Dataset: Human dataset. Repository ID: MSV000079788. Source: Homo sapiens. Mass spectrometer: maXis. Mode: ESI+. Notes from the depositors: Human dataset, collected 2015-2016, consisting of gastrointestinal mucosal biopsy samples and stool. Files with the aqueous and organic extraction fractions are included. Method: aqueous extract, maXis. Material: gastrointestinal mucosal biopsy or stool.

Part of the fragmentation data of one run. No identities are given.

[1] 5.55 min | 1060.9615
(110.072;28); (120.080;100); (129.102;89); (133.062;29); (136.075;43); (143.117;50); (159.107;26); (171.110;65); (173.128;35); (183.114;30); (186.086;29); (191.117;31); (199.070;34); (207.111;72); (219.110;46); (226.080;46); (227.065;25); (230.077;33); (235.107;57); (243.107;36); (244.092;52); (258.143;33); (263.101;70); (306.141;45); (334.140;50); (341.108;33); (358.133;30); (359.119;29); (375.162;31); (456.208;26); (486.194;47); (513.302;28); (593.320;63); (593.822;33); (691.382;25); (691.884;26)

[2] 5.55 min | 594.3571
(102.067;27); (110.071;20); (111.069;13); (124.081;42); (131.068;14); (133.084;100); (136.107;13); (142.094;14); (144.078;26); (146.091;23); (152.142;13); (173.091;12); (177.110;63); (181.063;14); (183.146;14); (188.106;14); (202.126;14); (210.113;12); (215.101;13); (221.138;23); (226.116;13); (235.968;13); (245.072;22); (344.136;12); (355.171;15); (356.229;13); (367.211;15); (384.185;13); (422.425;12); (434.225;14); (485.283;13); (512.760;13); (513.264;13); (524.288;15); (576.792;12); (579.859;15)

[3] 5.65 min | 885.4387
(104.053;27); (120.080;53); (129.101;100); (136.073;80); (145.062;25); (155.080;34); (159.089;32); (169.131;29); (173.127;28); (181.100;25); (183.114;33); (185.096;29); (187.070;48); (187.103;26); (201.125;35); (211.142;28); (217.081;29); (230.109;56); (235.109;29); (241.083;27); (241.138;32); (244.088;29); (253.092;28); (258.102;26); (270.139;33); (274.101;34); (316.150;25); (340.109;25); (344.109;36); (354.105;26); (410.205;33); (476.270;28); (515.248;27); (678.352;25); (816.425;25); (853.926;26)

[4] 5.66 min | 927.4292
(110.073;32); (129.102;77); (136.075;67); (155.080;26); (159.089;32); (169.133;26); (172.057;43); (181.093;32); (183.148;26); (185.128;39); (185.164;28); (199.107;28); (226.154;30); (227.103;41); (241.084;40); (256.164;40); (259.091;58); (274.116;28); (297.152;34); (301.103;88); (329.119;29); (377.204;26); (413.237;26); (430.140;88); (431.149;31); (543.224;100); (614.261;67); (615.257;41); (622.017;32); (685.306;34); (783.422;29); (798.387;32); (820.790;29); (827.372;27); (895.374;27); (905.410;26)

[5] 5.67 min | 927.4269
(110.069;27); (120.076;30); (129.102;75); (136.073;54); (155.082;36); (158.091;23); (159.090;50); (172.059;36); (185.090;48); (189.089;24); (197.128;40); (201.120;24); (226.152;28); (227.100;35); (229.113;27); (256.161;28); (259.092;26); (272.161;25); (283.138;28); (288.116;24); (301.101;76); (317.181;24); (328.200;21); (343.210;23); (368.156;22); (370.165;24); (370.251;23); (384.221;26); (411.228;26); (430.143;100); (512.281;24); (544.231;26); (614.265;23); (697.394;21); (788.403;24); (805.384;26)

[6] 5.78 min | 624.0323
(331.952;2); (393.970;3); (413.976;2); (455.985;3); (475.992;3); (477.988;6); (540.005;12); (558.015;4); (622.029;100); (624.032;2)

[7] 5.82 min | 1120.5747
(101.069;21); (102.055;17); (120.080;40); (129.102;100); (167.079;18); (169.096;25); (171.109;17); (183.146;34); (184.108;33); (198.127;38); (204.086;18); (209.092;32); (211.146;19); (226.077;21); (226.117;71); (226.154;30); (240.134;32); (243.141;21); (298.136;38); (315.165;87); (371.233;19); (372.184;35); (443.262;44); (572.299;18); (600.295;24); (603.345;18); (643.357;65); (643.862;80); (644.364;21); (685.398;19); (717.710;24); (864.466;19); (913.488;23); (977.021;24); (1075.567;27); (1076.554;21)

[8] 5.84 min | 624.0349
(393.970;3); (455.985;3); (475.992;3); (477.988;5); (540.005;10); (558.015;3); (622.029;100); (624.031;2)

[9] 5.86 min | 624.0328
(331.953;2); (393.969;3); (413.976;2); (455.987;3); (475.993;3); (477.987;6); (540.005;12); (558.015;4); (622.029;100); (624.031;2)

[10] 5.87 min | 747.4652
(102.054;32); (110.069;19); (115.089;18); (120.080;100); (129.101;62); (130.051;16); (136.076;41); (143.120;17); (147.077;16); (159.079;32); (167.080;16); (171.073;16); (183.149;14); (184.107;16); (187.072;18); (198.127;16); (199.106;14); (209.091;19); (216.093;19); (217.082;25); (217.134;17); (219.076;14); (226.120;24); (226.154;15); (231.149;26); (237.130;15); (240.133;33); (243.142;15); (249.123;15); (268.130;14); (275.093;17); (315.169;24); (355.156;17); (372.192;24); (643.372;21); (732.357;14)

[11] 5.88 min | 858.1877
(102.053;41); (120.081;59); (129.100;100); (136.075;61); (141.101;28); (143.117;28); (155.080;42); (159.092;28); (166.082;22); (173.088;28); (177.099;19); (183.149;21); (185.164;20); (187.097;24); (199.103;22); (204.094;21); (213.157;56); (216.142;30); (217.081;22); (217.136;23); (226.117;31); (226.154;21); (231.100;21); (256.098;23); (285.136;22); (297.152;22); (312.231;22); (331.130;20); (374.210;21); (569.305;20); (671.373;21); (752.396;20); (771.878;20); (772.400;19); (822.038;20); (842.432;25)

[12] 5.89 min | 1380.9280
(129.101;24); (130.048;23); (147.074;84); (174.057;23); (200.105;22); (204.082;25); (226.156;26); (243.130;25); (260.157;100); (261.167;22); (272.161;33); (274.134;46); (311.167;28); (325.198;24); (342.129;25); (427.215;43); (484.267;32); (532.165;31); (600.293;26); (622.025;21); (741.320;25); (832.443;29); (979.464;22); (1033.490;34); (1034.663;20); (1035.565;20); (1042.979;24); (1045.099;26); (1050.413;25); (1051.991;32); (1107.144;22); (1153.624;20); (1161.582;22); (1230.540;21); (1316.993;24); (1359.157;23)

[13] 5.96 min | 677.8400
(103.057;17); (110.071;30); (115.085;27); (120.080;78); (129.101;100); (130.063;25); (130.103;18); (132.077;23); (136.074;54); (159.091;58); (169.132;22); (170.060;25); (173.125;19); (185.092;16); (187.086;15); (197.135;16); (199.137;16); (200.074;17); (200.139;15); (212.098;17); (217.129;24); (226.084;16); (230.151;20); (240.137;20); (244.092;17); (244.129;19); (247.141;18); (259.106;17); (260.138;19); (261.157;17); (276.066;16); (277.168;16); (304.124;16); (356.158;18); (639.799;20); (640.295;19)

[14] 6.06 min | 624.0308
(393.969;3); (455.986;2); (475.993;2); (477.987;4); (540.005;11); (558.016;3); (622.029;100)

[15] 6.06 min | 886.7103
(110.071;17); (120.080;32); (129.101;45); (136.075;30); (155.083;20); (171.149;22); (173.128;15); (199.110;14); (199.180;59); (200.180;14); (204.087;18); (213.160;13); (226.156;38); (227.174;100); (228.175;15); (244.096;12); (246.180;13); (263.138;16); (277.148;13); (284.127;20); (286.141;14); (312.227;17); (316.156;13); (326.242;48); (327.245;19); (359.172;12); (407.152;17); (426.323;15); (471.326;14); (496.235;15); (528.269;12); (546.774;12); (578.316;16); (642.386;19); (749.841;12); (773.440;18)

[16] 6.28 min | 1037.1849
(102.053;26); (104.052;18); (110.071;52); (120.080;100); (121.084;31); (129.063;19); (129.100;32); (153.102;32); (157.063;19); (159.091;20); (186.122;26); (201.103;33); (203.083;18); (205.099;23); (213.085;23); (216.096;22); (220.115;20); (226.120;18); (227.103;20); (229.098;21); (253.095;19); (270.104;32); (272.106;31); (286.102;20); (316.124;27); (357.189;41); (376.167;38); (389.179;23); (400.141;20); (427.237;28); (454.235;26); (489.252;22); (599.297;19); (644.339;19); (722.874;18); (756.419;22)

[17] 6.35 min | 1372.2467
(110.072;35); (120.080;40); (129.101;14); (153.101;22); (168.078;12); (201.105;52); (202.107;15); (204.084;13); (212.097;12); (229.099;50); (230.111;20); (233.165;19); (244.090;12); (257.127;17); (268.163;13); (271.138;13); (272.106;11); (287.173;13); (341.145;34); (358.165;18); (376.168;100); (377.164;25); (378.182;12); (400.148;12); (429.208;12); (461.254;14); (471.255;11); (489.252;46); (490.253;14); (547.208;14); (585.263;12); (588.318;22); (628.304;11); (670.365;12); (763.913;14); (952.504;12)

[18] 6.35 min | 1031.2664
(110.071;19); (120.080;100); (129.101;15); (153.102;17); (159.090;30); (175.089;12); (186.124;17); (189.085;15); (191.117;15); (201.068;13); (201.105;29); (202.082;15); (213.086;15); (217.080;15); (219.114;14); (229.100;37); (230.113;20); (233.163;16); (237.125;16); (270.106;17); (272.106;19); (286.102;15); (330.164;13); (341.144;31); (358.171;15); (376.166;40); (400.147;12); (417.176;14); (418.153;14); (489.251;22); (588.320;15); (755.401;12); (763.909;13); (764.411;13); (898.459;12); (973.497;13)

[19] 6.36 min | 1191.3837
(120.080;53); (129.102;100); (130.067;26); (136.074;18); (186.123;22); (197.130;21); (201.122;18); (215.103;47); (215.138;29); (226.117;31); (228.134;39); (231.172;37); (233.163;26); (235.111;26); (243.131;22); (256.129;19); (257.156;20); (261.157;32); (300.156;19); (332.122;18); (342.194;20); (357.174;27); (357.232;28); (363.150;19); (372.191;22); (440.225;27); (457.233;26); (469.314;28); (490.283;19); (522.210;23); (555.268;21); (642.297;22); (695.873;18); (788.351;19); (795.391;29); (1157.446;19)

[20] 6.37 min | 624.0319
(393.970;3); (413.976;2); (455.986;3); (475.994;3); (477.988;5); (540.005;11); (558.015;4); (622.030;100)

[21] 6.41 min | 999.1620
(102.056;11); (110.071;10); (120.080;50); (129.101;100); (136.077;9); (137.079;7); (143.120;9); (159.089;8); (171.071;8); (173.087;8); (183.145;10); (185.054;10); (187.108;20); (187.143;8); (199.071;10); (199.142;11); (215.103;13); (215.137;17); (219.046;8); (226.080;10); (226.119;9); (226.156;8); (228.170;23); (229.122;9); (233.163;12); (240.129;7); (244.090;19); (258.147;9); (276.132;9); (286.128;7); (304.162;8); (329.182;8); (332.120;11); (342.194;8); (552.826;8); (718.363;8)

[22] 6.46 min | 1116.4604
(120.080;57); (129.102;100); (130.085;9); (136.076;10); (166.060;10); (185.093;12); (185.165;9); (199.068;13); (213.085;11); (230.145;12); (234.106;11); (237.134;21); (242.110;10); (242.150;11); (257.197;12); (276.133;16); (277.117;10); (284.123;9); (298.172;11); (312.153;9); (323.171;12); (341.143;9); (384.194;9); (388.158;9); (411.256;10); (469.269;10); (475.282;16); (487.283;12); (574.320;9); (578.309;15); (596.376;9); (603.382;18); (702.452;9); (860.458;11); (860.800;12); (1019.056;9)

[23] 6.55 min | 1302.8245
(101.069;18); (102.053;29); (120.080;88); (129.102;100); (136.074;91); (141.099;19); (143.119;20); (159.090;31); (173.129;21); (183.148;18); (185.091;20); (189.122;30); (200.100;20); (201.123;39); (217.135;23); (219.111;49); (226.156;20); (249.157;24); (258.108;23); (284.124;69); (369.212;18); (405.216;21); (653.359;18); (656.836;32); (684.386;18); (684.605;24); (684.858;20); (685.366;49); (713.129;24); (713.373;32); (730.886;30); (731.141;22); (780.725;21); (912.814;24); (913.152;19); (974.180;20)

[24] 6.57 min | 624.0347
(393.971;3); (455.988;3); (475.994;3); (477.990;5); (540.007;10); (558.016;4); (622.032;100); (624.036;2)

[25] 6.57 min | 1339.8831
(110.072;38); (120.081;100); (129.065;20); (129.102;65); (132.101;25); (136.077;52); (143.118;18); (159.074;22); (171.113;19); (187.056;19); (189.123;53); (200.101;38); (200.140;19); (201.125;19); (226.119;30); (226.154;23); (231.095;18); (240.098;24); (244.097;20); (249.122;20); (284.124;94); (649.590;22); (649.842;22); (656.344;24); (656.586;21); (678.370;23); (684.617;25); (684.855;23); (713.140;21); (730.641;27); (730.898;27); (731.132;33); (842.096;19); (912.820;21); (912.841;18); (974.524;28)

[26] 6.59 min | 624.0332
(393.971;3); (455.988;3); (475.994;3); (477.990;4); (540.007;12); (558.017;4); (622.032;100); (624.033;2)

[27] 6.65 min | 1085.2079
(120.082;100); (129.104;80); (172.073;18); (173.130;15); (187.146;21); (201.125;16); (215.140;17); (216.101;43); (242.154;19); (249.125;17); (259.110;41); (277.122;26); (286.142;25); (356.148;17); (477.248;20); (630.425;32); (630.929;17); (712.336;19); (716.450;39); (716.950;31); (772.994;29); (823.518;51); (824.018;45); (824.523;24); (840.396;28); (841.400;18); (889.040;28); (889.542;17); (939.564;18); (940.067;16); (953.482;20); (996.581;29); (997.087;26); (1047.112;28); (1047.610;37); (1048.115;22)

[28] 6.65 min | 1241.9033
(110.072;39); (120.082;71); (129.103;100); (136.077;85); (159.078;23); (181.062;32); (185.129;20); (185.167;21); (189.124;51); (200.105;23); (201.124;37); (203.103;27); (212.137;20); (215.051;20); (216.133;23); (226.121;41); (226.158;26); (237.134;21); (239.115;30); (240.104;20); (249.163;26); (284.128;87); (397.211;25); (625.337;24); (631.837;30); (649.595;20); (656.349;20); (656.603;40); (684.869;31); (685.122;24); (730.898;23); (731.404;21); (874.788;20); (875.129;20); (912.494;24); (973.859;21)

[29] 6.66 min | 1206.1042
(101.074;17); (102.056;23); (103.056;17); (110.072;22); (120.082;100); (121.084;16); (129.104;63); (132.104;37); (136.078;74); (143.117;30); (167.082;18); (169.097;28); (173.127;16); (189.124;32); (191.120;30); (200.106;18); (213.164;16); (217.134;18); (219.114;32); (226.121;23); (226.157;33); (231.104;19); (244.095;21); (266.164;27); (284.128;45); (285.134;19); (324.138;17); (347.179;18); (397.215;18); (631.573;24); (656.853;18); (684.610;22); (730.899;21); (842.124;19); (912.826;30); (913.486;18)

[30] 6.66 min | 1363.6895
(102.055;30); (104.055;29); (110.072;76); (120.082;83); (129.103;67); (136.077;100); (169.096;32); (183.150;34); (185.168;32); (186.090;32); (189.124;52); (201.124;32); (219.113;45); (226.121;28); (240.101;29); (244.096;29); (266.163;32); (277.120;38); (284.126;70); (324.136;29); (343.164;29); (369.214;36); (624.587;28); (656.347;36); (657.108;30); (677.876;39); (684.620;31); (684.874;31); (685.371;40); (713.388;29); (767.678;28); (785.429;29); (817.441;32); (874.791;34); (875.122;30); (913.485;33)

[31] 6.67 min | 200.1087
(84.948;4); (91.057;4); (96.937;4); (104.121;4); (106.067;20); (107.075;21); (108.046;23); (109.053;100); (110.056;8); (113.963;3); (115.050;4); (122.953;4); (124.965;4); (128.048;4); (130.898;4); (130.973;5); (135.944;3); (136.933;4); (138.958;5); (139.094;6); (143.088;4); (152.078;4); (153.074;4); (155.073;8); (158.098;6); (158.969;4); (164.062;4); (167.078;10); (168.056;4); (184.079;5); (185.083;18); (186.094;4); (193.079;5); (195.784;4); (198.094;4); (200.109;27)

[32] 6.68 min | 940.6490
(102.056;17); (120.082;100); (121.085;12); (129.103;61); (159.077;11); (173.131;22); (181.063;12); (187.073;14); (187.146;14); (198.090;11); (201.125;13); (215.141;20); (216.100;23); (233.061;11); (242.152;19); (243.138;13); (259.110;26); (277.122;12); (286.143;13); (287.102;10); (356.150;17); (477.247;12); (630.425;15); (630.930;11); (698.744;13); (716.450;26); (716.952;21); (717.455;11); (772.996;14); (773.497;12); (823.515;24); (824.019;26); (824.519;12); (840.399;13); (889.544;13); (890.043;13)

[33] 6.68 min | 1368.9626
(104.058;22); (110.071;43); (120.082;100); (129.104;81); (132.105;26); (136.077;75); (137.080;28); (167.083;38); (171.113;22); (189.126;32); (191.120;26); (200.103;23); (204.087;23); (219.116;29); (226.121;21); (226.156;23); (249.161;24); (266.163;38); (284.126;60); (363.168;24); (581.291;21); (649.352;29); (656.850;29); (657.349;23); (684.628;22); (684.879;45); (713.394;22); (730.902;23); (731.151;25); (731.397;26); (804.406;24); (875.139;23); (912.825;27); (913.833;22); (973.864;22); (974.870;24)

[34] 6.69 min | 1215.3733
(103.054;16); (110.072;31); (120.082;68); (129.104;100); (136.076;80); (140.073;16); (141.068;16); (143.119;24); (173.129;18); (183.149;26); (185.094;19); (185.169;18); (189.125;37); (191.120;16); (200.105;22); (219.113;24); (226.118;22); (226.160;32); (236.139;18); (240.103;26); (244.092;21); (249.159;18); (259.120;19); (284.126;56); (369.218;19); (397.211;18); (563.293;17); (581.301;26); (631.844;26); (656.598;22); (684.872;39); (713.147;16); (730.899;20); (875.137;17); (912.472;19); (913.164;22)

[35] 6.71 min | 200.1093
(106.069;16); (107.073;25); (108.046;29); (108.079;11); (109.054;100); (109.866;10); (110.060;13); (111.061;10); (114.970;7); (115.055;7); (122.830;10); (128.993;8); (131.979;11); (140.982;8); (149.026;35); (150.029;17); (151.034;9); (153.073;8); (154.085;9); (154.945;9); (154.967;7); (155.081;9); (156.093;9); (156.963;7); (158.963;9); (159.052;7); (165.080;9); (167.076;9); (169.080;8); (173.102;9); (181.067;8); (184.081;9); (185.086;16); (194.976;7); (198.094;11); (200.111;68)

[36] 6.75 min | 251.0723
(93.988;15); (102.989;7); (111.998;9); (118.920;7); (121.003;7); (121.027;14); (122.972;7); (130.007;19); (135.048;9); (139.017;9); (139.985;8); (142.994;10); (148.966;13); (148.992;8); (149.021;100); (149.969;7); (150.024;8); (151.005;8); (156.988;8); (158.000;13); (160.994;8); (163.013;9); (166.977;11); (167.997;8); (178.979;7); (186.009;10); (189.023;8); (192.875;8); (194.968;9); (195.014;27); (196.991;8); (202.989;8); (204.016;24); (211.054;7); (220.976;9); (242.016;9)

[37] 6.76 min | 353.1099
(93.990;5); (102.992;11); (121.002;14); (130.009;10); (133.066;4); (137.867;5); (139.012;7); (149.020;38); (150.019;6); (151.034;4); (163.036;4); (167.995;18); (176.998;15); (177.053;10); (178.995;6); (179.035;5); (186.004;28); (192.241;4); (195.009;100); (196.826;4); (200.018;7); (204.015;47); (204.981;9); (205.021;5); (209.024;10); (214.033;4); (214.060;4); (215.044;7); (218.030;12); (223.045;20); (233.010;5); (243.051;6); (251.068;6); (269.034;5); (295.192;4); (312.986;5)

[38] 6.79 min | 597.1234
(45.026;8); (110.073;13); (169.140;9); (170.061;7); (173.995;9); (183.078;8); (191.029;8); (196.892;8); (214.917;10); (233.005;8); (251.021;21); (269.033;18); (281.048;62); (282.045;8); (285.129;8); (299.060;100); (300.062;18); (301.064;7); (317.070;17); (318.120;8); (319.074;7); (321.044;9); (321.069;10); (324.090;8); (373.999;7); (375.034;14); (377.231;8); (393.043;23); (394.048;9); (402.672;9); (411.056;7); (412.306;8); (422.094;7); (463.300;8); (517.278;11); (544.826;10)

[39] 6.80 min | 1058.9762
(110.071;46); (120.082;49); (129.069;18); (129.102;100); (136.077;29); (138.056;18); (141.101;20); (155.116;19); (156.077;28); (160.086;18); (166.061;20); (183.107;18); (185.090;23); (186.090;21); (201.120;25); (204.088;21); (219.111;28); (235.113;21); (237.134;33); (240.134;25); (241.076;21); (244.088;27); (245.078;26); (284.118;26); (286.139;19); (315.162;27); (337.192;19); (373.175;18); (383.193;22); (397.174;18); (513.278;21); (519.820;18); (554.791;18); (632.836;18); (649.349;26); (739.908;19)

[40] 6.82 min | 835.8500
(110.071;57); (120.080;72); (129.102;100); (136.075;45); (143.116;18); (155.082;20); (156.074;16); (158.093;14); (159.090;31); (159.113;12); (166.060;19); (169.098;20); (171.110;13); (173.125;15); (181.097;14); (185.093;12); (185.165;26); (186.123;35); (199.106;21); (201.124;20); (209.102;40); (212.106;20); (213.086;27); (214.116;13); (226.119;12); (237.133;31); (240.132;22); (245.127;12); (251.151;12); (258.143;13); (270.148;13); (319.136;13); (325.186;13); (350.216;25); (447.232;13); (470.288;14)
